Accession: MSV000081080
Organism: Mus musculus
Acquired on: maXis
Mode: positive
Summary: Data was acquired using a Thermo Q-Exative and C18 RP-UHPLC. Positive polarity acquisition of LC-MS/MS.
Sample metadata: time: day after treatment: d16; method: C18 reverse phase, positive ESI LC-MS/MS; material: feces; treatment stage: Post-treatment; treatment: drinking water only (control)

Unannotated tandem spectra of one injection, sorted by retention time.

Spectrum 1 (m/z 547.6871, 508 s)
mass/charge        Int.
-----------------------
    103.042          38
    117.093          31
    134.092          43
    174.080          33
    260.898          31
    287.179          38
    302.681          39
    319.176          32
    320.142          32
    333.145          39
    335.256          30
    341.249          30
    343.157          35
    386.736          33
    389.251          85
    403.231          35
    447.294          45
    448.294          52
    453.260          33
    468.792          51
    476.295          41
    523.323          48
    533.792          35
    545.373          68
    545.443          32
    547.691         100

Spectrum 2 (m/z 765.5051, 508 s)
mass/charge        Int.
-----------------------
     87.049           1
    103.041           4
    108.085           2
    115.078           2
    117.090           1
    137.110           1
    141.098           1
    157.122           1
    175.135           5
    233.172           2
    281.159           1
    313.199           1
    347.166           1
    371.242           2
    389.255           2
    390.258           1
    405.213           1
    463.248           1
    521.296           1
    579.341           1
    638.396           1
    638.649           1
    638.875           1
    695.425           2
    736.499           3
    736.994           3
    763.436           1
    765.503         100

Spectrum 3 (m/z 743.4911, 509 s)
mass/charge        Int.
-----------------------
     87.046           2
    108.092           1
    175.134           3
    175.158           2
    210.121           1
    304.086           1
    313.206           1
    361.186           1
    362.191           1
    389.255           2
    419.233           1
    457.284           1
    505.332           1
    535.351           1
    563.386           1
    593.354           1
    607.444           1
    651.402           1
    683.807           1
    684.108           1
    688.793           1
    694.112           1
    694.767           1
    714.486           2
    714.988           1
    741.876           2
    743.490         100

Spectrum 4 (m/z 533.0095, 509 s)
mass/charge        Int.
-----------------------
    101.073          53
    119.085          42
    131.111          39
    132.945          41
    157.124          45
    167.165          42
    175.132          42
    177.045          43
    187.123          40
    213.112          41
    215.159          39
    219.989          45
    256.259          41
    273.085          39
    327.226          68
    329.262          46
    331.213          51
    355.095          41
    359.265          44
    387.236          41
    389.255          54
    429.781          42
    447.293          81
    454.284          78
    507.398          41
    531.256          46
    531.373         100
    533.006          75

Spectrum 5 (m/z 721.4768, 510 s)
mass/charge        Int.
-----------------------
     81.071           1
    103.039           2
    115.076           1
    117.092           4
    175.131           2
    262.199           1
    264.140           1
    313.196           2
    320.942           1
    331.200           1
    375.202           2
    389.248           2
    415.228           1
    433.251           1
    434.242           3
    447.297           1
    486.748           1
    491.280           3
    607.369           1
    664.773           1
    692.476           3
    692.977           4
    693.476           1
    718.468           3
    718.789           2
    719.115           1
    719.476           2
    721.474         100

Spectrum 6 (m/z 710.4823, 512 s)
mass/charge        Int.
-----------------------
    103.040          66
    115.074          36
    117.093          71
    133.087          38
    161.081          67
    175.133          42
    255.155          59
    299.144          36
    313.196          42
    360.220          45
    363.208          36
    375.200          76
    377.210          41
    431.222          36
    433.245         100
    491.286          66
    492.288          36
    506.340          39
    549.324          40
    550.330          44
    607.370          64
    641.453          37
    650.102          45
    654.098          69
    654.429          70
    665.415          59
    707.962          39
    708.450          45

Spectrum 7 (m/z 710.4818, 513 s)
mass/charge        Int.
-----------------------
     87.051          54
     99.082          92
    103.040          50
    117.094          51
    161.079          60
    166.089          46
    175.135          35
    177.112          39
    179.097          46
    219.123          46
    233.175          44
    287.160          43
    331.211          37
    375.199          70
    376.204          39
    433.241         100
    434.248          43
    491.288          39
    492.285          69
    506.347          39
    549.324          58
    650.092          45
    654.434          73
    665.412          44
    666.406          36
    706.946          42
    707.459          58
    707.983          64

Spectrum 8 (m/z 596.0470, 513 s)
mass/charge        Int.
-----------------------
     90.068           9
    101.099          11
    108.088          10
    115.075          12
    124.093           9
    151.004           9
    159.050           8
    301.129          10
    312.328           8
    327.233          15
    331.218           9
    360.193          14
    371.244          10
    389.247          14
    410.280          10
    425.267          13
    447.256          15
    447.290          12
    505.328          17
    512.671          10
    549.355           8
    551.349          15
    562.211           9
    574.705           9
    581.315           9
    582.317          10
    591.395          12
    596.044         100

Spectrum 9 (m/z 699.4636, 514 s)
mass/charge        Int.
-----------------------
     99.082           4
    108.094           6
    115.075           6
    301.141           5
    315.187           5
    328.247           3
    352.199           3
    374.224           3
    389.253           4
    461.295           3
    483.310           3
    495.289           4
    527.318           3
    564.334           3
    575.392           3
    625.377           3
    637.426           4
    639.413           4
    639.762          10
    640.087           5
    644.091           6
    644.419           3
    664.745           4
    670.459           5
    670.979           3
    671.466           3
    696.418           4
    699.460         100

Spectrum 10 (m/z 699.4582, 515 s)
mass/charge        Int.
-----------------------
    117.091           2
    121.051           2
    144.081           2
    157.119           3
    165.095           2
    175.141           2
    301.146           2
    313.200           2
    388.743           2
    391.233           2
    453.865           2
    470.239           2
    547.333           2
    549.843           2
    557.350           2
    629.458           2
    639.424           2
    639.758           3
    639.815           2
    640.090           3
    644.101           2
    644.437           2
    670.447           3
    670.958           5
    671.459           2
    679.421           2
    697.745           2
    699.457         100

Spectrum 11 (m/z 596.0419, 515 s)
mass/charge        Int.
-----------------------
     99.090          11
    115.077          20
    175.132          11
    197.139          11
    215.124          11
    222.147          11
    301.133          15
    311.290          13
    313.197          21
    332.206          11
    375.208          11
    389.253          18
    407.194          17
    409.245          11
    425.235          12
    429.283          12
    433.256          14
    447.299          13
    462.288          19
    481.798          11
    495.281          11
    505.327          12
    505.423          11
    507.296          11
    549.338          15
    567.310          14
    587.310          12
    596.044         100

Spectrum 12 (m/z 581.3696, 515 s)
mass/charge        Int.
-----------------------
     97.070          12
     99.079          15
    117.090          30
    173.082          13
    183.070          13
    227.090          13
    300.885          12
    301.142          17
    327.188          12
    327.230          28
    338.672          13
    350.894          15
    363.157          13
    364.178          14
    389.254          22
    430.296          13
    447.288          14
    448.302          13
    454.250          14
    469.802          18
    491.803          12
    505.334          14
    537.280          13
    563.369          24
    577.609          15
    578.971          14
    579.358          22
    581.367         100

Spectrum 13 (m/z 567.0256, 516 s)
mass/charge        Int.
-----------------------
     87.043          11
    117.090          11
    147.098           8
    148.076           8
    158.963          24
    159.160           9
    175.131           8
    226.129           8
    226.953          15
    319.136          18
    331.206          20
    363.161           8
    371.236           8
    373.228          14
    386.888           7
    387.283           8
    389.253          13
    390.258           9
    418.261           8
    448.291           8
    509.227           8
    535.339          10
    546.375           8
    547.409          11
    555.338           7
    567.027         100

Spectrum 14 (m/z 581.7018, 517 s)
mass/charge        Int.
-----------------------
     80.949          11
    117.090          23
    137.109          12
    144.079          25
    157.120          13
    177.106          18
    301.136          13
    313.198          17
    324.185          12
    329.190          15
    331.208          29
    364.200          11
    371.232          17
    377.176          11
    389.252          22
    390.253          19
    393.209          18
    447.294          21
    496.329          11
    498.308          11
    503.291          11
    509.300          13
    560.348          23
    562.029          11
    567.341          17
    568.324          13
    579.350          21
    581.700         100

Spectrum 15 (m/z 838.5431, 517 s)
mass/charge        Int.
-----------------------
     87.048           2
    102.066           2
    117.092           6
    157.120           2
    175.132           6
    177.123           2
    186.120           2
    233.172           4
    239.302           3
    273.207           4
    301.205           2
    331.213           2
    371.243           3
    376.244           2
    389.247           3
    408.356           2
    409.264           3
    429.278           2
    505.339           3
    533.331           2
    554.364           2
    679.461           2
    792.169           2
    808.941           2
    831.046           2
    836.769           2
    837.041           3
    838.543         100

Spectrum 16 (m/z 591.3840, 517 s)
mass/charge        Int.
-----------------------
     89.063           9
    115.074          11
    117.090          10
    133.084          13
    233.078          10
    235.174           9
    235.244           9
    257.171           9
    331.211          11
    360.193           8
    371.242          15
    389.249          14
    393.210          10
    409.262          10
    418.223          10
    429.809           9
    437.241           8
    447.290          16
    476.284           9
    498.805          10
    518.329           9
    556.345          12
    589.036          25
    589.367          14
    589.710           9
    591.383         100

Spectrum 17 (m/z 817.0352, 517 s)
mass/charge        Int.
-----------------------
     99.078           2
    115.080           4
    117.090           3
    131.073           3
    132.079           2
    170.996           2
    175.133           6
    221.135           2
    233.178           3
    331.208           2
    360.850           4
    389.250           3
    447.288           3
    467.840           2
    490.339           2
    505.332           4
    565.322           2
    603.403           2
    623.364           2
    684.102           2
    720.422           2
    739.441           4
    764.038           3
    779.535           3
    787.530           4
    796.445           2
    815.534           3
    817.032         100

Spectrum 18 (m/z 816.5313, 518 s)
mass/charge        Int.
-----------------------
     99.081           2
    115.083           2
    117.093           3
    175.132           2
    215.145           2
    216.126           1
    234.176           2
    244.166           1
    255.154           2
    313.207           2
    391.192           2
    404.825           2
    505.329           3
    507.269           2
    623.380           2
    624.360           2
    727.913           2
    757.197           1
    758.801           2
    761.010           2
    788.015           2
    788.225           2
    797.502           2
    802.172           2
    808.822           2
    814.536           2
    814.917           2
    816.532         100

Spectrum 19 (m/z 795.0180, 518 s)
mass/charge        Int.
-----------------------
     87.043           2
    117.090           2
    186.123           2
    191.096           2
    194.103           1
    195.154           2
    197.115           1
    233.171           1
    347.173           2
    389.252           2
    437.186           1
    447.294           2
    505.335           3
    557.167           2
    645.904           1
    690.226           1
    695.433           1
    765.512           4
    766.037           1
    776.828           2
    786.161           2
    786.986           2
    791.346           2
    791.494           3
    791.847           2
    792.183           1
    793.375           2
    795.020         100

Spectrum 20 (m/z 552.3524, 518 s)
mass/charge        Int.
-----------------------
    102.066          12
    103.039          13
    155.076          12
    184.029          13
    219.928          11
    251.166          11
    255.157          11
    313.199          17
    315.182          13
    319.131          16
    338.871          10
    373.186          14
    389.248          17
    391.190          14
    400.266          19
    410.231          12
    417.223          10
    425.250          11
    446.748          10
    468.267          12
    483.278          12
    487.325          11
    489.307          11
    489.346          11
    538.362          11
    550.630          11
    552.354         100

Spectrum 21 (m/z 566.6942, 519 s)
mass/charge        Int.
-----------------------
     90.975          26
     99.078          21
    103.047          29
    108.046          27
    115.078          29
    134.095          22
    147.094          21
    157.119          26
    158.960          32
    166.099          22
    184.045          20
    186.070          20
    272.872          21
    282.282          29
    283.259          24
    347.209          22
    350.116          20
    371.234          33
    374.233          21
    389.252          29
    418.757          32
    429.277          26
    432.274          23
    468.271          21
    498.806          23
    544.992          25
    548.691          33
    566.691         100

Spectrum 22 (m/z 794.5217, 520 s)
mass/charge        Int.
-----------------------
     99.081           2
    108.086           2
    117.093           3
    123.116           1
    157.120           2
    175.131           2
    191.130           2
    371.244           2
    373.244           1
    389.251           3
    405.210           3
    405.236           1
    429.280           1
    447.295           1
    579.339           2
    637.374           2
    732.121           1
    737.148           1
    748.494           1
    751.472           1
    757.516           2
    765.508           2
    790.780           1
    791.856           2
    792.189           2
    792.450           2
    792.491           1
    794.521         100

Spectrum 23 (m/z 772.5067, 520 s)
mass/charge        Int.
-----------------------
     99.080           1
    108.085           2
    117.091           4
    147.063           2
    158.977           1
    175.131           1
    225.139           1
    233.175           1
    240.920           1
    291.240           1
    313.168           1
    361.186           2
    362.689           1
    389.249           2
    447.295           2
    594.362           1
    620.901           1
    651.415           2
    711.457           1
    736.493           1
    743.499           3
    744.005           2
    747.493           1
    747.806           1
    748.510           1
    756.139           1
    764.333           1
    772.507         100

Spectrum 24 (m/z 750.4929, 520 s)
mass/charge        Int.
-----------------------
     97.066           2
    108.086           4
    117.090           3
    137.107           2
    175.132           2
    186.124           2
    208.116           2
    215.140           3
    357.198           2
    389.257           2
    448.806           2
    449.270           2
    483.786           2
    574.395           2
    688.114           2
    688.468           2
    692.784           2
    693.132           2
    714.490           2
    714.985           2
    721.495           3
    721.999           2
    722.474           3
    747.491           3
    747.814          11
    748.144           7
    748.492           2
    750.494         100

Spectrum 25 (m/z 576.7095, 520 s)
mass/charge        Int.
-----------------------
    102.040          17
    103.040          17
    111.120          17
    117.093          18
    160.112          19
    177.129          18
    179.148          16
    188.107          17
    301.207          20
    331.338          16
    338.686          17
    389.253          20
    419.268          16
    447.300          18
    475.775          15
    476.300          17
    503.311          16
    509.579          16
    538.857          16
    541.328          16
    567.341          16
    570.834          15
    571.715          17
    574.023          17
    574.350          20
    574.409          18
    576.706         100

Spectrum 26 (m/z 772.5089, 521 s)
mass/charge        Int.
-----------------------
     99.082           2
    103.079           1
    108.089           2
    115.079           1
    117.091           1
    157.125           1
    174.076           1
    226.950           1
    232.134           1
    233.175           1
    303.146           1
    361.183           1
    447.291           2
    477.261           1
    535.310           1
    592.169           1
    593.351           1
    633.379           1
    709.436           2
    742.530           1
    744.003           2
    744.512           1
    747.473           1
    753.982           1
    767.464           2
    767.520           1
    770.350           1
    772.508         100

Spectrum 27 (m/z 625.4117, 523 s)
mass/charge        Int.
-----------------------
    125.993           4
    177.111           4
    287.949           6
    389.253           8
    393.973           5
    413.990           4
    451.213           5
    455.984           6
    475.999           6
    477.993           9
    540.010           8
    541.013           8
    558.021           7
    566.037           7
    614.381           5
    622.033         100
    622.721           7
    623.036          35
    623.385           7
    623.719           5
    625.409          28

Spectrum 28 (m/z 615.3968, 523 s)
mass/charge        Int.
-----------------------
     80.953           9
    108.089           9
    115.075          11
    117.088           9
    118.091           9
    177.113          10
    224.117           8
    252.159           9
    264.121           8
    301.141           8
    359.717           8
    363.232           8
    389.216          15
    389.250           9
    390.249          19
    396.756           9
    407.198          13
    429.293           9
    432.262           8
    447.284          12
    451.210          19
    462.281          15
    491.323           8
    491.836           8
    544.586          12
    596.387           8
    596.721          14
    615.394         100

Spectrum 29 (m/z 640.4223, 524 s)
mass/charge        Int.
-----------------------
     90.066           6
    115.072          11
    177.112           7
    217.105           6
    231.136           6
    301.215           9
    322.867           6
    331.212           6
    346.178           6
    368.281           5
    390.252           6
    404.747           7
    433.238           7
    447.288           8
    458.843           7
    469.294           5
    505.336           6
    553.638           6
    581.417           6
    582.067           6
    585.389           6
    585.566           6
    600.744           6
    622.874           6
    637.438           5
    638.401          10
    638.721           8
    640.422         100

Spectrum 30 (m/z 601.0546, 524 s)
mass/charge        Int.
-----------------------
    109.107           6
    117.089           8
    119.104           5
    133.088           8
    148.067           5
    263.127           5
    319.316           5
    331.213           6
    331.690           5
    345.092           5
    363.160           5
    374.725           5
    389.248           5
    402.242           5
    419.249           5
    421.201           7
    433.265           6
    445.272           6
    447.284          12
    454.267           6
    490.291           5
    503.250           6
    505.334           7
    506.345           6
    563.385           8
    581.712           9
    582.064           5
    601.052         100
